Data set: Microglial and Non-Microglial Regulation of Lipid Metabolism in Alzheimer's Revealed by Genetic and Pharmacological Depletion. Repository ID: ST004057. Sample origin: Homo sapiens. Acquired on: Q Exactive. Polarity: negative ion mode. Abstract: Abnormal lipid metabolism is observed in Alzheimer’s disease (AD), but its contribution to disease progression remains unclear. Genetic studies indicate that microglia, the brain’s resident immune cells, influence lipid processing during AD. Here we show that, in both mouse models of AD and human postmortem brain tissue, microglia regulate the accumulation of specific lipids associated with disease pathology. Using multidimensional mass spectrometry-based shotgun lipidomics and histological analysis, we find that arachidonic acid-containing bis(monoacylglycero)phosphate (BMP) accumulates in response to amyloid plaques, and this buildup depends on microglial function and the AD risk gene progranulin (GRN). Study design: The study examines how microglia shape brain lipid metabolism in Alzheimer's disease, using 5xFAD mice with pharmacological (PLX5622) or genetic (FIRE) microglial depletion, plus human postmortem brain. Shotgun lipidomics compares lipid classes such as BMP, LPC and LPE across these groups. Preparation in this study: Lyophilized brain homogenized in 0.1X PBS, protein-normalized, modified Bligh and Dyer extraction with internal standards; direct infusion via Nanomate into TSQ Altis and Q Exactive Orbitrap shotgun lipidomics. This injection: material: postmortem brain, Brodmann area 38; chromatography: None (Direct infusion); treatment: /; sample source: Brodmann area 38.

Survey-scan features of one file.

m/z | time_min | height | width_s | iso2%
601.491 | 0.91 | 5.1e4 | 17 | -
793.495 | 0.92 | 5.6e4 | 8 | -
910.930 | 0.92 | 3.8e4 | 5 | -
715.468 | 0.92 | 4.6e4 | 4 | -
808.563 | 0.93 | 6.3e4 | 32 | -
860.585 | 0.93 | 5.6e4 | 3 | -
781.511 | 0.93 | 4.1e4 | 3 | -
887.470 | 0.94 | 5.5e4 | 2 | -
820.478 | 0.94 | 5.1e4 | 6 | -
674.478 | 0.94 | 4.7e4 | 9 | -
582.373 | 0.95 | 6.9e4 | 11 | -
580.860 | 0.95 | 6.3e4 | 5 | -
840.525 | 0.95 | 5.8e4 | 17 | -
753.011 | 0.95 | 5.2e4 | 3 | -
770.499 | 0.95 | 4.7e4 | 2 | -
843.529 | 0.95 | 3.9e4 | 3 | -
759.933 | 0.96 | 6.8e4 | 6 | -
817.495 | 0.96 | 5.8e4 | 4 | -
820.541 | 0.96 | 5.5e4 | 8 | -
658.439 | 0.96 | 4.5e4 | 9 | -
812.573 | 0.97 | 6.4e4 | 12 | -
557.329 | 0.97 | 5.8e4 | 4 | -
838.585 | 0.97 | 5.0e4 | 8 | -
617.867 | 0.98 | 8.2e4 | 11 | -
787.562 | 0.98 | 7.7e4 | 17 | -
665.434 | 0.98 | 7.3e4 | 13 | -
919.666 | 0.98 | 7.1e4 | 14 | -
764.004 | 0.98 | 6.6e4 | 20 | -
570.335 | 0.98 | 6.3e4 | 13 | -
603.317 | 0.98 | 5.8e4 | 4 | -
925.917 | 0.98 | 4.6e4 | 4 | -
869.602 | 0.98 | 4.6e4 | 4 | -
724.522 | 0.98 | 4.5e4 | 6 | -
579.273 | 0.98 | 4.1e4 | 4 | -
591.224 | 0.99 | 6.0e4 | 5 | -
676.942 | 0.99 | 5.7e4 | 5 | -
556.299 | 0.99 | 3.9e4 | 4 | -
957.780 | 1.00 | 6.4e4 | 8 | -
810.558 | 1.00 | 5.8e4 | 3 | -
773.546 | 1.00 | 5.7e4 | 5 | -
768.541 | 1.00 | 5.4e4 | 14 | -
781.511 | 1.00 | 5.2e4 | 5 | -
754.532 | 1.00 | 5.2e4 | 4 | -
906.652 | 1.00 | 5.2e4 | 12 | -
826.670 | 1.00 | 4.6e4 | 7 | -
741.377 | 1.01 | 6.9e4 | 6 | -
729.557 | 1.01 | 4.9e4 | 3 | -
780.582 | 1.01 | 4.9e4 | 4 | -
745.552 | 1.01 | 4.5e4 | 5 | -
845.558 | 1.02 | 6.0e4 | 5 | -
724.426 | 1.02 | 5.1e4 | 20 | -
629.541 | 1.03 | 7.9e4 | 7 | -
726.939 | 1.03 | 6.1e4 | 25 | -
673.388 | 1.03 | 5.4e4 | 22 | -
566.518 | 1.03 | 5.1e4 | 5 | -
863.649 | 1.03 | 4.9e4 | 10 | -
701.486 | 1.04 | 7.9e4 | 10 | -
602.514 | 1.04 | 4.0e4 | 11 | -
809.663 | 1.04 | 4.0e4 | 6 | -
627.554 | 1.05 | 5.5e4 | 7 | -
759.495 | 1.05 | 4.9e4 | 6 | -
943.797 | 1.05 | 4.2e4 | 7 | -
584.351 | 1.06 | 6.0e4 | 18 | -
588.501 | 1.06 | 5.8e4 | 9 | -
853.838 | 1.06 | 4.7e4 | 12 | -
718.460 | 1.06 | 4.7e4 | 3 | -
694.950 | 1.06 | 4.3e4 | 7 | -
678.467 | 1.07 | 3.9e4 | 5 | -
775.929 | 1.08 | 5.4e4 | 5 | -
916.492 | 1.09 | 6.7e4 | 8 | -
592.562 | 1.09 | 6.4e4 | 22 | -
908.530 | 1.09 | 5.0e4 | 7 | -
723.490 | 1.09 | 4.6e4 | 5 | -
556.299 | 1.09 | 4.5e4 | 3 | -
608.280 | 1.09 | 4.5e4 | 14 | -
935.660 | 1.09 | 4.5e4 | 3 | -
785.509 | 1.09 | 4.2e4 | 7 | -
723.510 | 1.10 | 4.6e4 | 6 | -
766.389 | 1.10 | 4.5e4 | 8 | -
579.273 | 1.10 | 4.4e4 | 7 | -
725.932 | 1.11 | 6.4e4 | 7 | -
729.009 | 1.11 | 5.6e4 | 6 | -
659.379 | 1.11 | 4.0e4 | 9 | -
575.942 | 1.12 | 3.5e4 | 2 | -
700.981 | 1.12 | 5.5e4 | 4 | -
825.925 | 1.12 | 4.8e4 | 5 | -
868.943 | 1.12 | 4.0e4 | 6 | -
683.465 | 1.12 | 3.6e4 | 8 | -
976.921 | 1.13 | 6.8e4 | 8 | -
781.511 | 1.13 | 5.7e4 | 3 | -
698.966 | 1.14 | 5.8e4 | 8 | -
603.317 | 1.14 | 5.6e4 | 5 | -
593.231 | 1.14 | 4.6e4 | 4 | -
643.549 | 1.14 | 4.5e4 | 3 | -
691.522 | 1.14 | 4.1e4 | 3 | -
715.468 | 1.14 | 4.0e4 | 7 | -
655.437 | 1.14 | 3.9e4 | 5 | -
592.261 | 1.15 | 5.4e4 | 6 | -
843.509 | 1.16 | 3.2e4 | 8 | -
925.917 | 1.18 | 5.7e4 | 6 | -
